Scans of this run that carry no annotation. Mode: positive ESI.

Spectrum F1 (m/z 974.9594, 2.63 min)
strong (>30%): 637.304 659.285 974.959
medium (5-30%): 581.241 638.301 639.310 654.331
weak (<5%): 966.441

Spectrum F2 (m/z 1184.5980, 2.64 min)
strong (>30%): 531.274 1184.597
medium (5-30%): 548.301 637.306
weak (<5%): 397.200

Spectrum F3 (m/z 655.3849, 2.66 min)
strong (>30%): 582.246 638.308
medium (5-30%): 526.184 581.243 637.306
weak (<5%): 525.180

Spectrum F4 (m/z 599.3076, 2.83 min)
strong (>30%): 599.304
medium (5-30%): 59.064 69.048 119.090 364.203 411.182 470.229 531.287 540.265 581.474

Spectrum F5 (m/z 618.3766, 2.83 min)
strong (>30%): 618.378
medium (5-30%): 88.114
weak (<5%): 88.075 340.264 397.201 531.259 531.277 531.297

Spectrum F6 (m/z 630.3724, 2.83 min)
strong (>30%): 531.282 630.381
medium (5-30%): 119.083 397.199 411.176 531.252
weak (<5%): 100.113 526.260

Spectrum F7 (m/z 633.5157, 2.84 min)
strong (>30%): 633.519
medium (5-30%): 59.063
weak (<5%): 103.086

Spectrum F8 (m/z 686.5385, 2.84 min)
strong (>30%): 686.539
medium (5-30%): 391.284 669.366 669.503 669.533
weak (<5%): 149.022 184.071 279.158 343.329 651.524

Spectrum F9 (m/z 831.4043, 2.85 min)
strong (>30%): 553.256
medium (5-30%): 771.371 831.411

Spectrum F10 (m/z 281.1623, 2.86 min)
strong (>30%): 149.024 150.025 151.028
medium (5-30%): 205.087 207.096
weak (<5%): 93.034 206.082

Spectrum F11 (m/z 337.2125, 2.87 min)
strong (>30%): 59.063 337.211

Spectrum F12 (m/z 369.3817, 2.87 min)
strong (>30%): 324.321 324.336 369.382
medium (5-30%): 309.213 337.274 351.352
weak (<5%): 59.063 88.113 323.357

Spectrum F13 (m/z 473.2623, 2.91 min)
strong (>30%): 473.268
medium (5-30%): 59.062 88.110 455.362
weak (<5%): 88.116

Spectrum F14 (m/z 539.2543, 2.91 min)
strong (>30%): 539.254
medium (5-30%): 131.087 159.079 175.018 253.117 483.193
weak (<5%): 107.049 145.063 231.082 483.221

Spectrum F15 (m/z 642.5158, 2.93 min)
strong (>30%): 281.251 299.254 299.279 317.263 361.226 362.243 582.351 607.444 625.461 625.487

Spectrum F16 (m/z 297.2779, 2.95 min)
strong (>30%): 149.022 150.025 280.162
medium (5-30%): 122.033 205.082 206.084 206.097 265.264 279.232 279.274

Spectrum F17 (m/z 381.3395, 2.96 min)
strong (>30%): 102.129 103.093 103.127 251.044 304.296
medium (5-30%): 95.087 151.153

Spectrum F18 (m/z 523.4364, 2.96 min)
strong (>30%): 505.439 523.434
medium (5-30%): 217.195 487.386 487.425 488.411 505.416 506.407
weak (<5%): 171.120 184.074

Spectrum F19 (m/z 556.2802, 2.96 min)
strong (>30%): 539.260
medium (5-30%): 159.082 231.074 253.126 357.077 373.112 556.283
weak (<5%): 521.403

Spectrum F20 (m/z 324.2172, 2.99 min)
strong (>30%): 149.025 205.085 223.107 279.165
medium (5-30%): 101.067 112.118

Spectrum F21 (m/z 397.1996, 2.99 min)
strong (>30%): 119.087 263.128 263.139
medium (5-30%): 69.036 119.095 135.078

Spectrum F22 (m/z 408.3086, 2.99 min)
strong (>30%): 221.174 250.175 408.307
medium (5-30%): 81.020 149.022 178.121 266.173 362.309 391.288 406.292

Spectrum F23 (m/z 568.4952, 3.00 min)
strong (>30%): 515.436 533.449 533.469 551.468 568.492
medium (5-30%): 421.309 497.441

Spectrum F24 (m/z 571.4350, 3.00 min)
strong (>30%): 59.062 554.477
medium (5-30%): 293.197 536.472

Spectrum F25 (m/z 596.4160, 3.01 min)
strong (>30%): 403.354 561.488 596.412
medium (5-30%): 137.059 445.362 468.362 525.467 543.362 579.486 579.502

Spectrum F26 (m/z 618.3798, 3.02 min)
strong (>30%): 618.375
medium (5-30%): 88.113 531.269
weak (<5%): 119.086 337.231 340.264 397.208 558.340

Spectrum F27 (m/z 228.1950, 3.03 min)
strong (>30%): 175.145 193.156 211.173 228.194
medium (5-30%): 55.056 67.056 81.071 95.087 109.101 151.147

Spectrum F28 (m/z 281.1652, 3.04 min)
strong (>30%): 149.024 150.026 151.028
medium (5-30%): 121.030 127.081 205.088 206.091 207.085 207.098

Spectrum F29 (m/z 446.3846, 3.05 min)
strong (>30%): 446.382
medium (5-30%): 59.062 281.250 397.342
weak (<5%): 60.062 60.068 379.322

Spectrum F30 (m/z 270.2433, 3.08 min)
strong (>30%): 175.148 211.177 228.195 270.244
medium (5-30%): 81.071 95.083 147.120 151.154 193.155 238.080

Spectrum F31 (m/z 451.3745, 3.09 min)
strong (>30%): 59.065 173.074 389.253 415.344 433.366
medium (5-30%): 434.201

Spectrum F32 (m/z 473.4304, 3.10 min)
strong (>30%): 88.112 473.428
medium (5-30%): 59.063 413.265 456.360
weak (<5%): 371.193

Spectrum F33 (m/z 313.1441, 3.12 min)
strong (>30%): 91.055 149.024
medium (5-30%): 83.088 205.087 253.260 281.252 295.259 296.187
weak (<5%): 95.085 253.152

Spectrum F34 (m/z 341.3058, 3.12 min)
strong (>30%): 152.068 341.311
medium (5-30%): 193.157 267.235

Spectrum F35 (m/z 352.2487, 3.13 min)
strong (>30%): 74.099
medium (5-30%): 59.066

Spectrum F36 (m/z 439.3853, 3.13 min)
strong (>30%): 59.064 324.180 407.357 421.363 422.363

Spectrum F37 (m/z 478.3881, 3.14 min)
strong (>30%): 88.112 478.393
weak (<5%): 155.144

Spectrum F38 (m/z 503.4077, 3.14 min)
strong (>30%): 309.210 443.271 503.408
medium (5-30%): 383.249 444.260 444.270

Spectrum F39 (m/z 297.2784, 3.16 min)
strong (>30%): 149.022 150.025 280.163 297.274
medium (5-30%): 205.083 206.088 279.164
weak (<5%): 279.238

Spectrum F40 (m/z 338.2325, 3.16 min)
strong (>30%): 59.062
medium (5-30%): 60.061 60.067 60.074 60.083 88.108 97.066 149.025 279.087 338.236

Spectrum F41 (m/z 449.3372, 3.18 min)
strong (>30%): 367.281
medium (5-30%): 59.062 104.991 389.263
weak (<5%): 389.242

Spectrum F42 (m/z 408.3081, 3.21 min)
strong (>30%): 221.174 250.178 408.309
medium (5-30%): 81.020 149.022 206.152 220.167 266.172 362.304 391.290

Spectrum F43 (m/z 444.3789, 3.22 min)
strong (>30%): 444.380
medium (5-30%): 59.062 310.211 324.228 384.248
weak (<5%): 309.216 323.218 323.236 363.281 427.379

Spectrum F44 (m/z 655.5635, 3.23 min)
strong (>30%): 582.244 638.303
medium (5-30%): 59.063 581.240
weak (<5%): 526.195 637.286

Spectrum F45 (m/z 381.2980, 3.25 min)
strong (>30%): 381.296
medium (5-30%): 323.231
weak (<5%): 55.055 102.130 103.087 313.284 363.351

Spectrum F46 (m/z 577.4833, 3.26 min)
strong (>30%): 559.472 577.477
medium (5-30%): 391.345 405.377 477.391 517.391 541.446
weak (<5%): 189.153 449.363 475.362

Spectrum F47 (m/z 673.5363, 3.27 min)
strong (>30%): 329.242 673.530
medium (5-30%): 367.286 389.269 575.395 613.422 613.501 613.527

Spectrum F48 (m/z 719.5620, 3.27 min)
strong (>30%): 719.559
medium (5-30%): 184.073 329.254 413.269 659.286 659.324
weak (<5%): 659.255

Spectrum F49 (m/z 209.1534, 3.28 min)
strong (>30%): 81.073 149.025 191.076
medium (5-30%): 55.057 79.061 95.088 173.130 192.072
weak (<5%): 67.055

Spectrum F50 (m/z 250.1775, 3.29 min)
strong (>30%): 250.176
medium (5-30%): 124.085 208.184
weak (<5%): 166.140 204.192 215.132

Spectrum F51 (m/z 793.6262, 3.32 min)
strong (>30%): 221.171 408.306 793.634
medium (5-30%): 250.175 266.169 391.284 711.484 733.476 775.548 776.594

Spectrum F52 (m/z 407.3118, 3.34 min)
strong (>30%): 407.312
medium (5-30%): 129.099
weak (<5%): 59.060 87.057 389.341

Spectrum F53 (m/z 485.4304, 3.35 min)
strong (>30%): 59.064 384.250 404.330 444.275 485.427
medium (5-30%): 100.117 323.236 324.231 425.313

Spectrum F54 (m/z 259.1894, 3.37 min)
strong (>30%): 158.013
medium (5-30%): 59.061 88.111 98.975 175.134 199.039 217.154 241.141
weak (<5%): 141.074

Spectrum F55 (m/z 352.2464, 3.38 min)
strong (>30%): 74.098 352.245
medium (5-30%): 223.142 279.089 335.288 335.309

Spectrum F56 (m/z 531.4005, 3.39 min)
strong (>30%): 119.085 531.399
medium (5-30%): 59.061 133.063 397.207 411.181 487.237 490.264
weak (<5%): 243.100 263.129

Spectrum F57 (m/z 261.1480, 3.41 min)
strong (>30%): 98.986 158.998 222.806 222.916 227.195 248.948
medium (5-30%): 98.978 99.980 159.995

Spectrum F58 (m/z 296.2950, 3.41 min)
strong (>30%): 149.023
medium (5-30%): 205.085 279.157 296.296

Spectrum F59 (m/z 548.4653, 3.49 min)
strong (>30%): 531.278 531.443 548.469
medium (5-30%): 119.085 133.064 251.199 251.210 279.229 397.198

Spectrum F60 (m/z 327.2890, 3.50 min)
strong (>30%): 98.984 327.292
medium (5-30%): 174.996 250.992 251.006 295.261 309.236 310.273 310.310
weak (<5%): 88.112

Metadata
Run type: pooled QC
Method: positive mode QTOF lipidomics
Title: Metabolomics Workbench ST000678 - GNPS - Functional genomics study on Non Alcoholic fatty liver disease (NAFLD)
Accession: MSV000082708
